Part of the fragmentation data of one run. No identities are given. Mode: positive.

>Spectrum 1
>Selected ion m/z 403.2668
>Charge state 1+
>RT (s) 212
Mass	RelativeIntensity
170.203	88
213.064	67
277.179	77
290.918	115
300.100	74
302.935	86
304.213	73
305.318	81
307.113	138
318.139	84
322.047	114
324.278	67
329.093	85
337.201	81
339.283	73
340.336	434
341.047	171
358.273	735
360.148	164
371.164	133
385.112	999
386.272	267

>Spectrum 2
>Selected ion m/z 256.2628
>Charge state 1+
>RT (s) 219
Mass	RelativeIntensity
111.017	35
124.078	18
130.132	111
136.071	35
138.070	19
139.101	52
150.022	24
152.992	62
154.171	17
158.085	61
164.022	29
174.170	50
180.099	19
186.170	93
203.166	31
208.074	37
212.155	51
221.219	57
224.113	34
226.172	37
238.080	999
239.126	278

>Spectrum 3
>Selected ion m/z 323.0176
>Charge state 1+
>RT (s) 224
Mass	RelativeIntensity
142.944	54
153.130	62
165.150	57
208.961	255
210.979	999
212.970	275
221.171	60
224.280	65
243.038	153
246.226	128
260.144	214
262.255	68
263.175	54
264.793	141
277.329	169
278.107	237
278.995	193
287.312	253
289.362	76
292.854	65
305.115	765
306.167	497

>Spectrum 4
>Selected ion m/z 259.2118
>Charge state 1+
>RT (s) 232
Mass	RelativeIntensity
103.865	240
133.101	335
168.137	383
169.121	343
175.111	376
185.163	594
186.148	999
187.132	511
196.133	905
199.937	270
205.824	281
206.125	389
213.159	641
214.144	484
241.156	478
241.194	438
242.137	368

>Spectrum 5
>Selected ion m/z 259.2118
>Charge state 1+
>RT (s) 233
Mass	RelativeIntensity
59.055	246
129.068	58
130.151	60
137.021	161
147.106	205
161.096	328
168.995	223
173.109	88
179.150	113
185.104	154
196.145	95
198.242	68
199.254	66
209.117	108
210.244	94
213.113	39
214.236	286
217.246	107
227.194	82
231.077	77
241.202	999
242.174	476

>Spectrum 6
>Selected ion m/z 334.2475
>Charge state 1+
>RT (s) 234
Mass	RelativeIntensity
102.037	26
133.160	51
136.983	210
159.020	32
164.036	37
194.038	27
198.057	100
209.123	50
218.027	31
221.175	50
240.244	41
244.096	39
252.087	90
269.238	61
271.255	54
272.337	30
290.272	167
291.270	41
306.195	45
307.171	83
316.136	344
317.175	999

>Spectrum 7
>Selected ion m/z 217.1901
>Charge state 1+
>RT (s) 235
Mass	RelativeIntensity
109.098	22
129.127	66
133.034	38
139.948	22
145.008	19
155.053	131
156.177	18
157.168	73
158.173	42
168.185	95
172.189	999
173.103	78
183.097	179
185.080	75
199.115	550
200.175	218

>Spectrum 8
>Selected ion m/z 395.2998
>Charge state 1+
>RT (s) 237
Mass	RelativeIntensity
194.150	48
195.074	13
223.079	16
224.121	42
225.098	18
267.188	15
313.207	12
335.284	13
336.289	16
337.095	12
351.316	20
360.252	26
363.256	290
367.221	10
377.206	999
378.271	144

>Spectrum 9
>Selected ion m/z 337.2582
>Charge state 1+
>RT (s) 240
Mass	RelativeIntensity
182.978	28
221.198	30
225.142	26
248.937	38
254.108	45
260.207	48
290.960	39
292.008	38
294.260	26
301.250	59
302.219	43
303.238	91
305.121	129
319.259	649
320.269	999

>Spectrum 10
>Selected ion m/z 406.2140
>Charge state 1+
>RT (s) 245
Mass	RelativeIntensity
157.158	21
221.078	24
235.145	22
244.988	36
248.996	283
250.087	192
256.317	27
258.048	17
263.085	119
265.003	17
343.116	52
348.161	29
360.262	16
361.278	102
362.261	28
370.125	94
371.243	22
374.278	33
376.313	19
387.342	40
388.164	999
389.291	114

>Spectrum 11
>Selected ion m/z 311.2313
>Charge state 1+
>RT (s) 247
Mass	RelativeIntensity
135.136	31
149.116	16
215.122	96
223.132	13
233.129	102
241.193	49
248.154	137
250.189	102
258.141	217
259.147	263
275.282	20
276.148	999
277.155	195
279.185	12
292.220	38
293.225	497
294.162	895

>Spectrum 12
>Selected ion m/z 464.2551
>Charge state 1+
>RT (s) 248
Mass	RelativeIntensity
221.110	14
275.094	6
428.201	7
445.258	7
464.257	999

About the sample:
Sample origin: Mus musculus
Instrument: LTQ Orbitrap Velos
Material: brain cortex
Treatment: mock (PBS)
Extract: MPLEx chloroform/methanol, lipid phase
Time: 6 days
Method: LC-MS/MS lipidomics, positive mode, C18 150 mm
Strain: C57BL/6J
Project: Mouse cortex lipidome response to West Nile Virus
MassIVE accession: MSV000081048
